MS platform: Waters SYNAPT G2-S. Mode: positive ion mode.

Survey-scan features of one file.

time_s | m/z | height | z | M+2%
284 | 585.2880 | 7.8e2 | - | -
284 | 445.2850 | 6.1e2 | - | -
284 | 603.5193 | 5.7e2 | - | -
284 | 523.2987 | 5.4e2 | - | -
284 | 591.3834 | 4.6e2 | - | -
284 | 523.5976 | 4.4e2 | - | -
284 | 393.2074 | 4.2e2 | - | -
284 | 753.2366 | 3.9e2 | - | -
284 | 845.6619 | 3.7e2 | - | -
284 | 248.1618 | 3.6e2 | - | -
284 | 717.5201 | 3.5e2 | - | -
284 | 188.1280 | 3.0e2 | - | -
289 | 349.1829 | 1.0e3 | - | -
289 | 353.2200 | 6.1e2 | - | -
289 | 380.2929 | 5.4e2 | - | -
289 | 362.3691 | 5.1e2 | - | -
289 | 318.2778 | 5.1e2 | - | -
289 | 166.1336 | 4.9e2 | - | -
289 | 430.2407 | 4.7e2 | - | -
289 | 665.4282 | 3.3e2 | - | -
289 | 103.0752 | 2.9e2 | - | -
293 | 786.6016 | 7.5e2 | - | -
293 | 832.6897 | 6.2e2 | - | -
293 | 761.3860 | 5.8e2 | - | -
293 | 696.6459 | 5.5e2 | - | -
293 | 367.1555 | 4.7e2 | - | -
293 | 431.3906 | 4.4e2 | - | -
293 | 705.4960 | 4.0e2 | - | -
293 | 669.6161 | 3.9e2 | - | -
293 | 789.6157 | 3.8e2 | - | -
293 | 812.6024 | 3.6e2 | - | -
293 | 542.2642 | 3.4e2 | - | -
293 | 299.1589 | 2.9e2 | - | -
296 | 537.1661 | 9.6e2 | - | -
296 | 745.5525 | 7.9e2 | - | -
296 | 621.3947 | 5.4e2 | - | -
296 | 643.2340 | 4.6e2 | - | -
296 | 441.3204 | 4.5e2 | - | -
296 | 326.9644 | 4.5e2 | - | -
296 | 753.4728 | 4.4e2 | - | -
296 | 820.7354 | 2.9e2 | - | -
301 | 441.2945 | 5.1e2 | - | -
301 | 323.1930 | 5.1e2 | - | -
301 | 427.3903 | 4.8e2 | - | -
301 | 810.7466 | 4.3e2 | - | -
301 | 503.3333 | 4.2e2 | - | -
301 | 422.4731 | 4.1e2 | - | -
301 | 773.5719 | 4.1e2 | 1 | -
301 | 313.2730 | 3.9e2 | - | -
305 | 847.6986 | 7.3e2 | - | -
305 | 607.3915 | 6.7e2 | - | -
305 | 846.6844 | 6.5e2 | - | -
305 | 813.6003 | 6.4e2 | - | -
305 | 652.4047 | 5.7e2 | - | -
305 | 773.5857 | 5.4e2 | - | -
305 | 277.1911 | 5.3e2 | - | -
305 | 752.2447 | 4.9e2 | - | -
305 | 355.2208 | 4.2e2 | - | -
305 | 301.0732 | 3.0e2 | - | -
309 | 325.1866 | 7.5e2 | - | -
309 | 761.5667 | 6.2e2 | - | -
309 | 759.5600 | 4.8e2 | 1 | -
309 | 371.0629 | 4.4e2 | - | -
309 | 611.3510 | 4.2e2 | - | -
309 | 822.7468 | 4.2e2 | - | -
309 | 720.5187 | 4.2e2 | - | -
313 | 801.6231 | 9.6e2 | - | -
313 | 603.5283 | 8.2e2 | - | -
313 | 242.2838 | 5.7e2 | - | -
313 | 613.1700 | 5.2e2 | - | -
313 | 505.1038 | 5.0e2 | - | -
313 | 709.4416 | 3.8e2 | - | -
313 | 162.8995 | 3.5e2 | - | -
318 | 827.6384 | 6.6e2 | - | -
318 | 322.1329 | 6.4e2 | - | -
318 | 719.5202 | 5.0e2 | - | -
318 | 294.9279 | 4.1e2 | - | -
318 | 354.2822 | 3.7e2 | - | -
318 | 615.3959 | 3.2e2 | - | -
318 | 360.9555 | 3.1e2 | - | -
318 | 228.2315 | 3.0e2 | - | -
321 | 369.3826 | 1.2e3 | - | -
321 | 184.1807 | 9.0e2 | - | -
321 | 788.6082 | 7.2e2 | - | -
321 | 551.5035 | 5.1e2 | - | -
321 | 369.4256 | 4.8e2 | - | -
321 | 328.2088 | 4.4e2 | - | -
321 | 395.1719 | 4.3e2 | - | -
321 | 193.1687 | 4.1e2 | - | -
321 | 703.4168 | 3.9e2 | - | -
321 | 110.0713 | 3.8e2 | - | -
321 | 549.4901 | 3.4e2 | - | -
325 | 831.6671 | 1.0e3 | - | -
325 | 830.6675 | 8.8e2 | - | -
325 | 210.1558 | 8.7e2 | - | -
325 | 371.2261 | 8.0e2 | - | -
325 | 649.4216 | 5.6e2 | - | -
325 | 184.1689 | 4.4e2 | - | -
325 | 466.3445 | 3.9e2 | - | -
325 | 776.5769 | 3.9e2 | - | -
325 | 720.5116 | 3.1e2 | - | -
330 | 170.1288 | 8.2e2 | - | -
330 | 477.2997 | 6.9e2 | - | -
330 | 363.3075 | 5.4e2 | - | -
330 | 381.1110 | 4.5e2 | - | -
330 | 802.6248 | 4.4e2 | - | -
330 | 407.3322 | 3.7e2 | - | -
333 | 803.6558 | 1.1e3 | - | -
333 | 723.5125 | 8.0e2 | - | -
333 | 483.2169 | 7.4e2 | - | -
333 | 487.5097 | 6.0e2 | - | -
333 | 811.5989 | 5.8e2 | - | -
333 | 665.4554 | 5.6e2 | - | -
333 | 437.2048 | 5.4e2 | - | -
333 | 814.6228 | 5.2e2 | - | -
333 | 459.2820 | 5.1e2 | - | -
333 | 315.1769 | 5.0e2 | - | -
333 | 431.0838 | 4.8e2 | - | -
333 | 351.1409 | 4.2e2 | - | -
333 | 313.3195 | 4.1e2 | - | -
333 | 833.6838 | 4.0e2 | - | -
333 | 495.2608 | 3.9e2 | - | -
333 | 838.6070 | 3.6e2 | - | -
333 | 561.3708 | 3.1e2 | - | -
338 | 817.6524 | 1.1e3 | - | -
338 | 250.1900 | 1.1e3 | - | -
338 | 199.1803 | 6.0e2 | - | -
338 | 371.3248 | 5.4e2 | - | -
338 | 745.5389 | 5.3e2 | - | -
338 | 135.1194 | 4.8e2 | - | -
338 | 294.2090 | 4.7e2 | - | -
338 | 227.2008 | 3.7e2 | - | -
338 | 284.2946 | 3.4e2 | - | -
342 | 270.2162 | 7.9e2 | - | -
346 | 410.2840 | 9.4e2 | - | -
346 | 752.2406 | 9.3e2 | - | -
346 | 327.3813 | 7.6e2 | - | -
346 | 320.2928 | 5.5e2 | - | -
346 | 811.5841 | 5.0e2 | - | -
350 | 782.1455 | 6.0e2 | - | -
350 | 376.3572 | 5.0e2 | - | -
350 | 241.2742 | 3.2e2 | - | -
350 | 158.1543 | 3.0e2 | - | -
350 | 679.4375 | 2.8e2 | - | -
353 | 170.1649 | 1.3e3 | - | -
353 | 310.2217 | 5.6e2 | - | -
353 | 252.2063 | 4.6e2 | - | -
353 | 846.7129 | 4.4e2 | - | -
353 | 427.3905 | 4.2e2 | - | -
353 | 621.3965 | 3.9e2 | - | -
353 | 734.5405 | 3.8e2 | - | -
353 | 191.1399 | 3.8e2 | - | -
353 | 348.1553 | 3.7e2 | - | -
353 | 415.0281 | 3.4e2 | - | -
358 | 845.6822 | 1.3e3 | - | -
358 | 276.1564 | 1.2e3 | - | -
358 | 843.6664 | 1.1e3 | - | -
358 | 781.1526 | 9.6e2 | - | -
358 | 828.6509 | 6.3e2 | - | -
358 | 537.1580 | 5.3e2 | - | -
358 | 272.1964 | 4.9e2 | - | -
358 | 763.2220 | 4.6e2 | - | -
358 | 556.4363 | 4.3e2 | - | -
358 | 696.4373 | 3.5e2 | - | -
358 | 354.2827 | 2.9e2 | - | -
362 | 266.1952 | 5.8e2 | - | -
362 | 311.2013 | 4.9e2 | - | -
362 | 509.3567 | 4.9e2 | - | -
362 | 523.4679 | 4.5e2 | - | -
362 | 403.3582 | 4.4e2 | - | -
362 | 104.9919 | 4.0e2 | - | -
362 | 175.1450 | 3.6e2 | - | -
362 | 481.2604 | 3.0e2 | - | -
367 | 816.6430 | 1.0e3 | - | -
367 | 723.5053 | 9.5e2 | - | -
367 | 296.2913 | 6.4e2 | - | -
367 | 170.1370 | 5.6e2 | - | -
367 | 311.2435 | 4.6e2 | - | -
367 | 746.5540 | 4.4e2 | - | -
367 | 428.3713 | 4.2e2 | - | -
367 | 731.5272 | 3.8e2 | - | -
367 | 179.1463 | 3.6e2 | - | -
367 | 819.6694 | 3.6e2 | - | -
370 | 577.3662 | 1.0e3 | - | -
370 | 702.4067 | 7.9e2 | - | -
370 | 763.2087 | 7.0e2 | - | -
370 | 407.3359 | 5.9e2 | - | -
370 | 102.9682 | 3.9e2 | - | -
370 | 512.4116 | 3.6e2 | - | -
370 | 322.1339 | 3.4e2 | - | -
375 | 125.1075 | 6.6e2 | - | -
375 | 814.6352 | 5.5e2 | - | -
375 | 734.5267 | 5.4e2 | - | -
375 | 523.2998 | 5.3e2 | - | -
375 | 789.6171 | 5.1e2 | - | -
375 | 323.2151 | 3.4e2 | - | -
375 | 230.1393 | 3.2e2 | - | -
375 | 732.5334 | 3.2e2 | - | -
378 | 787.6124 | 8.9e2 | - | -
378 | 393.2068 | 5.4e2 | - | -
